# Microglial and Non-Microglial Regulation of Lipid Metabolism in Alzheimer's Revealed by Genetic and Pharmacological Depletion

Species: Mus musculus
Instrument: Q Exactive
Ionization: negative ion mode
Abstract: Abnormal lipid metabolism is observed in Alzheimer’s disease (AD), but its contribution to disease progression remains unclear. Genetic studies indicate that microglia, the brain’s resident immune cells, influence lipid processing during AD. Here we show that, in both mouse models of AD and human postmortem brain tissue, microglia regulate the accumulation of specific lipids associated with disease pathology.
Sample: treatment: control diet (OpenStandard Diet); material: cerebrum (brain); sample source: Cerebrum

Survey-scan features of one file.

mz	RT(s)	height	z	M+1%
772.486	14	3.7e4	2	129
800.544	14	3.7e4	1	39
640.948	14	3.6e4	-	-
741.383	14	3.6e4	1	41
665.440	14	3.5e4	-	-
758.533	14	3.5e4	1	49
642.945	14	3.5e4	-	-
992.923	14	3.4e4	-	-
842.589	14	3.3e4	1	46
826.940	14	3.3e4	-	-
709.370	14	3.3e4	1	48
580.963	14	3.2e4	-	-
592.948	14	3.2e4	-	-
567.950	14	3.0e4	-	-
721.502	14	3.0e4	1	56
806.545	14	3.0e4	-	-
710.470	14	2.9e4	2	78
759.478	14	2.9e4	2	87
575.947	14	2.9e4	1	53
772.528	14	2.9e4	-	-
624.953	14	2.9e4	-	-
941.804	14	2.9e4	1	57
861.548	14	2.8e4	1	56
721.337	14	2.8e4	1	42
557.335	14	2.8e4	-	-
860.940	14	2.7e4	-	-
752.848	14	2.7e4	-	-
643.383	14	2.7e4	-	-
892.929	14	2.7e4	-	-
587.346	14	2.7e4	-	-
617.357	14	2.6e4	-	-
659.550	14	2.6e4	-	-
844.606	14	2.6e4	1	42
784.486	14	2.5e4	2	87
812.579	14	2.5e4	-	-
764.523	14	2.5e4	1	55
732.481	14	2.5e4	1	43
581.514	14	2.5e4	-	-
852.574	14	2.4e4	1	49
598.361	14	2.4e4	-	-
600.945	14	2.4e4	-	-
571.351	14	2.4e4	-	-
609.949	14	2.4e4	-	-
752.371	14	2.3e4	-	-
596.471	14	2.3e4	-	-
876.623	14	2.3e4	-	-
686.856	14	2.3e4	-	-
854.496	14	2.2e4	1	78
782.497	14	2.1e4	-	-
740.941	14	2.1e4	-	-
601.362	14	2.1e4	-	-
841.501	14	2.1e4	-	-
846.527	14	2.1e4	-	-
760.947	14	2.0e4	-	-
776.942	14	2.0e4	-	-
796.513	14	2.0e4	-	-
630.959	14	2.0e4	-	-
553.280	14	1.9e4	-	-
726.945	14	1.9e4	-	-
818.535	14	1.9e4	-	-
942.925	14	1.9e4	-	-
712.988	14	1.9e4	-	-
792.936	14	1.9e4	-	-
722.972	14	1.9e4	-	-
674.950	14	1.9e4	-	-
958.919	14	1.9e4	-	-
830.592	14	1.8e4	-	-
565.520	14	1.8e4	-	-
625.944	14	1.8e4	-	-
782.434	14	1.8e4	-	-
585.488	14	1.8e4	-	-
892.532	14	1.8e4	1	48
960.935	14	1.7e4	-	-
607.472	14	1.7e4	-	-
758.498	14	1.7e4	-	-
876.936	14	1.7e4	-	-
661.383	14	1.7e4	-	-
976.929	14	1.7e4	-	-
943.540	14	1.6e4	1	57
795.516	14	1.6e4	-	-
700.527	14	1.6e4	-	-
675.943	14	1.6e4	-	-
790.939	14	1.6e4	-	-
623.468	14	1.5e4	-	-
631.372	14	1.5e4	-	-
679.363	14	1.5e4	-	-
676.951	14	1.5e4	-	-
739.382	14	1.5e4	-	-
617.946	14	1.4e4	-	-
603.251	14	1.4e4	-	-
907.533	14	1.4e4	-	-
636.288	14	1.4e4	-	-
729.544	14	1.4e4	-	-
746.973	14	1.4e4	-	-
584.951	14	1.4e4	-	-
647.465	14	1.4e4	-	-
756.937	14	1.3e4	-	-
623.527	14	1.3e4	-	-
742.940	14	1.3e4	-	-
842.933	14	1.3e4	-	-
